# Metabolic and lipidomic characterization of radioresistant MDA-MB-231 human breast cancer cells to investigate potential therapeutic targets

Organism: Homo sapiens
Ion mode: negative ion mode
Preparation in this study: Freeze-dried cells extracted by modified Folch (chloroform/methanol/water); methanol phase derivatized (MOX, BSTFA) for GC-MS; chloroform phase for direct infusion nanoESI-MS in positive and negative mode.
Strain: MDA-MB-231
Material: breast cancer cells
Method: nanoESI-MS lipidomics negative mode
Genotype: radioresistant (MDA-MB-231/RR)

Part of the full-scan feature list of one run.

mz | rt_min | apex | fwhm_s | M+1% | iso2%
885.6 | 0.02 | 9.2e3 | 2 | - | -
585.4 | 0.02 | 1.1e4 | 2 | - | -
807.7 | 0.02 | 8.4e3 | 3 | - | -
584.3 | 0.03 | 1.4e4 | 7 | - | -
787.8 | 0.03 | 9.9e3 | 12 | - | -
537.0 | 0.04 | 1.6e4 | 10 | - | -
564.6 | 0.04 | 1.2e4 | 4 | - | -
760.1 | 0.05 | 9.5e3 | 6 | - | -
615.9 | 0.05 | 8.4e3 | 6 | - | -
562.9 | 0.06 | 1.6e4 | 1 | - | -
561.9 | 0.06 | 7.9e3 | 5 | - | -
585.7 | 0.06 | 1.0e4 | 8 | - | -
578.3 | 0.06 | 8.0e3 | 2 | - | -
563.4 | 0.06 | 1.3e4 | 1 | - | -
586.3 | 0.06 | 9.1e3 | 3 | - | -
747.6 | 0.06 | 7.9e3 | 4 | - | -
788.0 | 0.07 | 1.1e4 | 2 | - | -
608.2 | 0.07 | 8.7e3 | 6 | - | -
562.6 | 0.07 | 1.5e4 | 1 | - | -
586.2 | 0.07 | 1.0e4 | 6 | - | -
807.7 | 0.07 | 9.8e3 | 2 | - | -
558.8 | 0.07 | 7.8e3 | 11 | - | -
564.0 | 0.07 | 1.4e4 | 10 | - | -
583.0 | 0.07 | 9.3e3 | 5 | - | -
885.6 | 0.07 | 8.9e3 | 2 | - | -
536.5 | 0.08 | 1.0e4 | 6 | - | -
787.5 | 0.08 | 8.0e3 | 2 | - | -
885.6 | 0.09 | 1.2e4 | 3 | - | -
535.0 | 0.09 | 8.5e3 | 4 | - | -
785.7 | 0.09 | 1.4e4 | 6 | - | -
565.2 | 0.09 | 1.2e4 | 1 | - | -
562.2 | 0.09 | 1.3e4 | 7 | - | -
747.5 | 0.10 | 9.3e3 | 3 | - | -
537.2 | 0.10 | 1.3e4 | 2 | - | -
610.8 | 0.11 | 9.3e3 | 15 | - | -
596.1 | 0.11 | 7.6e3 | 7 | - | -
616.1 | 0.11 | 8.9e3 | 8 | 49 | -
565.4 | 0.11 | 1.1e4 | 2 | - | -
578.1 | 0.11 | 9.7e3 | 3 | - | -
885.6 | 0.12 | 9.3e3 | 3 | - | -
608.6 | 0.12 | 7.7e3 | 15 | - | -
807.5 | 0.12 | 8.8e3 | 10 | - | -
808.2 | 0.12 | 8.0e3 | 4 | - | -
788.4 | 0.12 | 1.5e4 | 5 | - | -
760.2 | 0.12 | 8.8e3 | 6 | - | -
807.3 | 0.12 | 8.2e3 | 5 | - | -
593.8 | 0.12 | 8.2e3 | 2 | - | -
787.6 | 0.13 | 7.7e3 | 2 | - | -
885.6 | 0.13 | 1.1e4 | 4 | 62 | -
718.5 | 0.13 | 8.0e3 | 7 | 57 | -
760.1 | 0.14 | 1.0e4 | 3 | 67 | -
564.5 | 0.14 | 9.7e3 | 1 | - | -
563.3 | 0.15 | 1.5e4 | 1 | - | -
562.1 | 0.15 | 9.9e3 | 13 | - | -
535.0 | 0.15 | 9.2e3 | 8 | - | -
594.2 | 0.15 | 1.2e4 | 9 | - | -
787.4 | 0.15 | 9.4e3 | 8 | - | -
582.9 | 0.15 | 7.8e3 | 4 | - | -
566.1 | 0.15 | 9.1e3 | 9 | - | -
788.5 | 0.16 | 1.3e4 | 3 | - | -
616.1 | 0.16 | 9.6e3 | 3 | - | -
566.4 | 0.16 | 7.8e3 | 2 | - | -
747.6 | 0.16 | 8.8e3 | 5 | - | -
785.1 | 0.17 | 7.8e3 | 9 | - | -
612.0 | 0.17 | 7.7e3 | 8 | - | -
596.2 | 0.18 | 9.1e3 | 8 | - | -
760.0 | 0.18 | 9.7e3 | 8 | - | -
585.8 | 0.18 | 8.6e3 | 5 | - | -
718.6 | 0.18 | 7.9e3 | 7 | - | -
564.2 | 0.18 | 1.3e4 | 6 | - | -
584.4 | 0.18 | 1.1e4 | 4 | - | -
563.1 | 0.19 | 1.8e4 | 6 | - | -
584.0 | 0.19 | 8.8e3 | 2 | - | -
537.0 | 0.19 | 1.4e4 | 8 | 37 | -
535.1 | 0.20 | 8.7e3 | 10 | - | -
594.2 | 0.20 | 1.3e4 | 3 | - | -
807.5 | 0.20 | 8.3e3 | 2 | - | -
608.6 | 0.20 | 8.0e3 | 20 | - | -
562.6 | 0.20 | 1.3e4 | 3 | - | -
578.1 | 0.20 | 8.2e3 | 9 | - | -
585.5 | 0.20 | 1.1e4 | 2 | - | -
563.9 | 0.20 | 1.1e4 | 2 | - | -
586.9 | 0.20 | 1.0e4 | 15 | - | -
610.1 | 0.20 | 8.2e3 | 5 | - | -
608.4 | 0.20 | 8.0e3 | 9 | - | -
564.7 | 0.21 | 1.1e4 | 5 | - | -
807.7 | 0.21 | 1.0e4 | 25 | - | -
786.4 | 0.21 | 1.2e4 | 1 | - | -
584.9 | 0.21 | 1.7e4 | 5 | - | -
562.8 | 0.22 | 1.5e4 | 2 | - | -
564.1 | 0.22 | 1.4e4 | 8 | - | -
606.9 | 0.22 | 7.9e3 | 12 | - | -
788.6 | 0.22 | 1.3e4 | 2 | - | -
885.6 | 0.22 | 1.1e4 | 5 | - | -
562.2 | 0.22 | 1.1e4 | 5 | - | -
747.6 | 0.23 | 7.9e3 | 4 | - | -
785.6 | 0.23 | 1.1e4 | 3 | - | -
537.1 | 0.23 | 1.2e4 | 3 | - | -
584.2 | 0.23 | 9.7e3 | 2 | - | -
564.1 | 0.24 | 1.3e4 | 6 | - | -
